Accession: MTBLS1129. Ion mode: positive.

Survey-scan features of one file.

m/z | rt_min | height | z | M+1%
415.738 | 2.93 | 4.0e3 | - | -
471.259 | 2.93 | 3.8e3 | - | -
532.621 | 2.93 | 8.4e3 | 3 | 80
304.213 | 2.93 | 3.8e3 | - | -
506.509 | 2.94 | 9.7e3 | 2 | 65
633.820 | 2.94 | 9.2e3 | 1 | 35
604.314 | 2.94 | 5.2e3 | - | -
675.011 | 2.94 | 3.9e3 | 3 | 94
634.073 | 2.94 | 1.5e4 | - | -
506.759 | 2.94 | 8.9e3 | 2 | 97
507.459 | 2.94 | 7.2e3 | - | -
507.659 | 2.94 | 5.7e3 | - | -
634.572 | 2.94 | 5.5e3 | - | -
527.320 | 2.94 | 5.2e3 | - | -
515.052 | 2.94 | 4.1e3 | - | -
400.239 | 2.94 | 4.1e3 | 3 | 65
448.210 | 2.95 | 2.1e4 | 3 | 67
672.315 | 2.95 | 4.0e3 | - | -
255.945 | 2.96 | 1.3e4 | - | -
236.999 | 2.96 | 6.4e3 | - | -
569.312 | 2.97 | 9.9e3 | - | -
167.549 | 2.97 | 5.1e3 | - | -
185.115 | 2.97 | 4.9e3 | - | -
564.358 | 2.98 | 1.3e4 | - | -
621.650 | 2.98 | 5.3e3 | 3 | 93
276.126 | 2.98 | 1.8e4 | - | -
611.971 | 2.98 | 5.6e3 | - | -
325.645 | 2.98 | 4.7e3 | - | -
612.639 | 2.98 | 3.8e3 | - | -
208.946 | 2.98 | 3.7e3 | - | -
459.482 | 2.99 | 1.6e4 | - | -
459.230 | 2.99 | 1.5e4 | 2 | 64
612.329 | 2.99 | 1.3e4 | - | -
666.347 | 2.99 | 8.6e3 | - | -
666.150 | 2.99 | 5.0e3 | - | -
555.459 | 2.99 | 4.3e3 | 3 | 60
459.983 | 2.99 | 3.8e3 | - | -
666.547 | 3.00 | 8.9e3 | - | -
666.747 | 3.00 | 5.8e3 | - | -
316.053 | 3.02 | 2.4e4 | - | -
318.876 | 3.02 | 1.5e4 | - | -
231.907 | 3.02 | 1.2e4 | - | -
273.953 | 3.02 | 9.1e3 | - | -
120.078 | 3.02 | 8.4e3 | - | -
259.987 | 3.02 | 6.4e3 | - | -
100.110 | 3.02 | 5.8e3 | - | -
179.062 | 3.02 | 4.3e3 | - | -
212.070 | 3.02 | 4.0e3 | - | -
863.447 | 3.02 | 1.2e4 | 2 | 62
863.702 | 3.02 | 1.0e4 | - | -
272.933 | 3.02 | 9.5e3 | - | -
508.026 | 3.02 | 5.9e3 | - | -
508.278 | 3.02 | 4.0e3 | - | -
864.202 | 3.03 | 4.4e3 | - | -
613.339 | 3.03 | 6.0e3 | - | -
147.034 | 3.03 | 5.4e3 | - | -
608.383 | 3.04 | 9.3e3 | 1 | 28
536.240 | 3.04 | 4.4e3 | 2 | 58
255.942 | 3.05 | 1.3e4 | - | -
927.090 | 3.05 | 4.2e3 | 3 | 136
696.070 | 3.06 | 5.0e3 | - | -
695.819 | 3.06 | 4.6e3 | - | -
540.044 | 3.07 | 8.7e3 | 2 | 35
539.789 | 3.07 | 7.1e3 | 2 | 85
484.249 | 3.08 | 7.5e3 | 2 | 52
627.650 | 3.08 | 7.2e3 | 3 | 69
556.992 | 3.08 | 5.6e3 | 3 | 95
481.231 | 3.08 | 5.4e3 | - | -
627.328 | 3.08 | 4.2e3 | - | -
652.407 | 3.09 | 6.8e3 | - | -
218.151 | 3.09 | 6.5e3 | - | -
326.065 | 3.09 | 4.3e3 | - | -
423.570 | 3.10 | 4.8e3 | 3 | 72
255.945 | 3.10 | 1.4e4 | - | -
505.589 | 3.10 | 6.9e3 | - | -
505.930 | 3.10 | 6.5e3 | - | -
243.206 | 3.11 | 1.9e4 | - | -
463.213 | 3.12 | 6.3e3 | - | -
126.995 | 3.12 | 5.2e3 | - | -
680.355 | 3.12 | 4.3e3 | 1 | 65
326.823 | 3.12 | 9.0e3 | 3 | 44
489.732 | 3.12 | 6.9e3 | 2 | 69
422.550 | 3.12 | 5.9e3 | - | -
218.974 | 3.13 | 4.8e3 | - | -
255.942 | 3.13 | 1.4e4 | - | -
273.166 | 3.14 | 1.6e4 | 1 | 18
545.003 | 3.14 | 6.4e3 | 2 | 89
126.990 | 3.14 | 5.0e3 | - | -
713.425 | 3.14 | 4.6e3 | - | -
726.340 | 3.14 | 4.4e3 | 3 | 96
301.073 | 3.14 | 3.7e3 | - | -
713.687 | 3.15 | 2.8e4 | 3 | 109
545.256 | 3.15 | 8.3e3 | - | -
229.139 | 3.15 | 2.6e4 | 1 | 12
260.185 | 3.15 | 1.8e4 | - | -
619.007 | 3.15 | 4.6e3 | - | -
173.079 | 3.15 | 4.4e3 | - | -
622.128 | 3.15 | 3.9e3 | - | -
291.110 | 3.16 | 4.3e3 | - | -
600.002 | 3.16 | 3.9e3 | 3 | 101
